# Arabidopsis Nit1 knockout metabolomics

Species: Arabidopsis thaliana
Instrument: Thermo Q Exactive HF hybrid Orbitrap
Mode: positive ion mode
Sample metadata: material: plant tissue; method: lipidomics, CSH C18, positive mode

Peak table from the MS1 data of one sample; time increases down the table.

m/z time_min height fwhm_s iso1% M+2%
301.289 11.65 9.3e5 3 33 -
245.227 11.65 9.0e5 4 - -
299.274 11.65 8.7e5 2 - -
163.148 11.65 8.6e5 2 - -
241.195 11.65 7.1e5 2 - -
131.086 11.65 7.1e5 2 - -
165.164 11.65 3.7e5 4 - -
133.101 11.66 1.8e6 4 - -
145.101 11.66 8.2e5 3 - -
367.337 11.67 6.4e5 3 - -
724.622 11.68 1.7e6 3 - -
725.762 11.68 9.2e5 3 - -
193.195 11.69 9.1e5 4 - -
360.836 11.69 7.6e5 2 - -
258.230 11.69 6.6e5 5 - -
288.277 11.69 3.7e5 4 - -
732.662 11.70 7.4e5 3 - -
159.117 11.70 7.3e5 4 - -
378.174 11.70 7.0e5 2 - -
148.121 11.70 5.6e5 6 - -
751.708 11.70 9.7e5 5 - -
214.102 11.71 1.2e6 4 - -
746.632 11.72 3.8e5 7 - -
886.839 11.73 1.0e6 4 61 30
214.032 11.73 3.4e5 8 - -
926.870 11.75 3.2e5 3 68 -
226.952 11.77 8.6e5 14 - -
978.906 11.77 5.4e5 3 - -
324.217 11.78 7.0e5 22 - -
317.115 11.78 6.9e5 20 - -
979.908 11.78 5.6e5 3 33 -
579.293 11.78 4.9e5 13 - -
214.109 11.78 4.4e5 7 - -
135.084 11.78 4.2e5 4 - -
214.071 11.80 5.3e5 19 - -
545.509 11.80 4.4e5 3 41 -
874.838 11.81 3.4e5 4 67 -
216.923 11.83 8.1e5 16 - -
135.084 11.83 3.8e5 7 - -
908.866 11.84 5.9e5 3 59 14
